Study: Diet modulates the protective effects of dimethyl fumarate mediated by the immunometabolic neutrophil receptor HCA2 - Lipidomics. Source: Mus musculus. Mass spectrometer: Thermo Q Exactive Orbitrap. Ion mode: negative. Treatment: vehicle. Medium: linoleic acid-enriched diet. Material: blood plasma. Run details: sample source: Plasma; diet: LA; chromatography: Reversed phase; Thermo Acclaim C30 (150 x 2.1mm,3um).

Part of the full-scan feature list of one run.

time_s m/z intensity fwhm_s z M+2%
925 886.618 9.1e4 9 - -
925 1028.548 8.8e4 12 - -
925 1086.547 7.6e4 15 - -
925 366.870 5.8e4 20 - -
925 1096.533 5.5e4 12 - -
925 553.804 4.7e4 14 - -
928 910.658 4.7e5 18 1 -
928 850.655 2.5e5 15 1 41
928 750.547 2.1e5 11 1 -
928 968.714 1.6e5 11 1 -
928 662.612 1.1e5 10 - -
928 352.854 9.4e4 16 - -
928 878.678 6.7e4 10 - -
928 880.692 6.0e4 15 - -
928 1120.530 5.1e4 13 - -
928 1046.634 4.3e4 13 - -
931 894.662 2.7e5 21 1 -
931 668.622 9.1e4 13 - -
931 1119.597 7.9e4 22 - -
931 686.427 7.7e4 22 - -
931 676.398 7.2e4 22 - -
931 1187.584 6.3e4 23 - -
931 483.798 6.3e4 20 - -
931 648.367 6.1e4 20 - -
931 1003.608 5.5e4 14 - -
934 927.679 9.7e5 17 1 27
934 995.667 5.3e5 19 1 18
934 799.670 5.0e5 17 1 21
934 814.600 3.3e5 17 1 -
934 840.615 2.8e5 17 1 -
934 666.606 2.6e5 11 - -
934 620.601 2.0e5 15 1 -
934 1161.739 6.4e4 21 1 -
935 1063.654 4.0e5 19 1 15
935 1131.641 3.1e5 19 1 17
935 1199.629 2.6e5 19 1 15
935 1333.590 1.9e5 19 1 77
935 1267.615 1.8e5 17 1 -
935 1401.578 1.4e5 24 1 -
935 1469.566 1.0e5 21 1 81
935 1537.553 8.7e4 27 1 -
935 1189.595 6.4e4 15 - -
935 1323.560 6.3e4 15 1 77
935 1255.572 6.1e4 26 - -
935 1257.582 6.0e4 13 - -
935 1053.620 5.2e4 12 1 71
935 1391.546 5.0e4 15 - -
935 1213.644 4.5e4 18 - -
935 802.486 4.4e4 18 - -
935 1145.657 4.4e4 28 - -
935 1123.614 4.3e4 10 - -
935 1393.558 4.3e4 46 - -
935 1348.611 4.2e4 18 - -
937 1483.582 5.1e4 24 - -
937 938.648 4.8e4 18 - -
937 1048.648 4.6e4 25 - -
939 640.591 2.8e5 11 1 -
939 1564.910 2.1e5 11 1 42
939 594.585 1.5e5 15 1 -
939 1383.875 1.3e5 13 1 45
939 657.581 8.1e4 13 - -
939 1632.896 7.8e4 9 - -
939 842.628 7.1e4 21 - -
939 630.563 5.3e4 12 - -
939 968.586 5.1e4 78 - -
939 872.567 4.4e4 26 - -
941 898.583 5.9e4 81 - -
941 1700.886 5.3e4 9 1 -
944 727.623 6.9e5 13 1 -
944 806.610 5.7e5 21 1 -
944 702.605 4.8e5 21 1 11
944 939.683 3.1e5 19 1 20
944 754.659 3.0e5 11 1 -
944 778.620 2.2e5 13 1 -
944 637.591 2.0e5 13 - -
944 1007.672 1.6e5 17 1 -
944 824.612 1.6e5 13 1 -
944 768.557 1.4e5 23 1 -
944 958.811 1.4e5 13 1 -
944 828.531 1.4e5 11 1 -
944 752.563 1.4e5 11 1 -
944 1075.659 1.3e5 19 1 36
944 874.598 1.3e5 18 1 -
944 805.582 1.2e5 64 - -
944 1143.645 1.1e5 32 1 -
944 986.725 1.0e5 11 - -
944 826.531 1.0e5 13 1 -
944 724.650 9.3e4 11 - -
944 1211.633 9.3e4 38 1 -
944 726.547 9.1e4 11 - -
944 591.586 9.0e4 11 - -
944 1279.620 8.8e4 28 1 -
944 773.655 8.4e4 15 1 -
944 792.572 7.7e4 13 - -
944 794.570 7.5e4 13 - -
944 864.615 7.5e4 12 1 -
944 942.588 6.9e4 15 1 -
944 1004.729 6.4e4 11 - -
944 1347.607 6.4e4 33 - -
944 970.730 6.1e4 11 - -
944 1010.573 5.9e4 18 - -
944 1039.724 4.4e4 13 - -
944 1078.559 4.2e4 11 - -
947 854.676 9.7e5 13 1 -
947 856.690 6.7e5 13 - -
947 678.607 6.5e5 13 1 -
947 833.678 6.1e5 15 1 14
947 1036.756 4.9e5 13 1 -
947 632.601 4.4e5 13 1 -
947 808.670 4.1e5 13 1 -
947 850.598 2.6e5 13 1 -
947 810.684 2.5e5 11 - -
947 668.578 1.9e5 11 - -
947 990.749 1.9e5 13 1 -
947 1104.743 1.7e5 13 1 -
947 922.660 1.5e5 11 - -
947 901.667 1.4e5 21 1 -
947 924.677 1.4e5 13 - -
947 918.586 1.3e5 13 1 -
947 954.646 1.3e5 19 1 -
947 986.574 1.2e5 13 1 -
947 811.676 1.1e5 15 - -
947 1054.561 9.9e4 13 - -
947 969.654 7.9e4 13 - -
947 1022.633 7.6e4 15 - -
947 670.580 7.2e4 26 - -
947 1172.731 6.2e4 11 - -
947 1122.548 6.0e4 15 - -
947 1037.640 5.8e4 13 - -
947 1090.621 5.3e4 15 1 -
947 1190.534 4.7e4 13 - -
950 812.665 3.9e5 13 1 -
950 695.597 1.6e5 11 - -
950 744.594 1.3e5 13 1 -
950 849.645 6.2e4 24 - -
952 701.607 9.2e5 21 - -
952 816.615 6.2e5 14 1 -
952 884.602 1.3e5 14 1 -
952 885.711 1.1e5 15 - -
952 952.590 7.1e4 10 - -
954 752.604 2.7e5 11 1 -
954 800.517 1.6e5 13 - -
954 802.514 1.5e5 11 - -
954 790.600 1.5e5 18 1 -
954 798.595 1.3e5 14 1 -
954 698.632 9.5e4 11 - -
954 875.658 9.4e4 36 1 -
954 766.555 8.7e4 11 - -
954 900.672 6.7e4 16 - -
957 780.593 8.8e5 13 1 -
957 958.684 7.8e5 13 1 18
957 877.704 6.3e5 13 1 15
957 796.669 5.8e5 13 - -
957 880.667 4.7e5 13 1 44
957 728.645 4.1e5 13 1 -
957 1026.672 2.8e5 13 1 -
957 932.794 2.7e5 13 1 -
957 1199.631 2.0e5 20 1 -
957 907.686 1.7e5 13 - -
957 848.580 1.5e5 13 1 -
957 692.622 1.5e5 23 1 -
957 946.693 1.4e5 15 1 27
957 945.690 1.4e5 15 - -
957 646.616 1.2e5 20 1 -
957 1094.660 1.1e5 12 - -
957 1471.582 1.1e5 22 - -
957 916.569 9.3e4 12 - -
957 1607.555 8.2e4 20 1 -
957 669.581 8.2e4 26 - -
957 1013.679 7.0e4 13 1 -
957 794.609 6.4e4 18 - -
957 1298.624 6.1e4 12 - -
957 984.554 5.7e4 13 - -
957 938.690 5.7e4 20 - -
957 1081.668 5.0e4 11 - -
957 1501.586 4.4e4 12 - -
960 1185.615 9.9e5 18 1 22
960 1253.601 7.2e5 18 1 21
960 1321.589 5.0e5 20 1 27
960 652.590 4.3e5 16 1 -
960 1389.577 4.1e5 20 1 30
960 868.690 4.0e5 14 1 17
960 830.674 3.8e5 11 - -
960 1457.564 3.3e5 20 1 21
960 606.584 3.1e5 16 1 -
960 1782.326 2.8e5 12 1 44
960 1646.353 2.7e5 12 1 62
960 903.637 2.6e5 16 1 38
960 971.624 2.6e5 16 1 37
960 1850.312 2.6e5 12 1 49
960 1039.612 2.4e5 16 1 41
960 1714.340 2.4e5 12 1 48
960 1063.655 2.3e5 18 1 -
960 1918.299 2.2e5 12 1 55
960 1107.600 2.2e5 18 1 52
960 1525.552 2.1e5 20 1 26
960 1131.642 2.1e5 18 1 -
960 1267.618 1.8e5 20 1 -
960 1986.288 1.8e5 12 1 49
960 784.669 1.8e5 11 - -
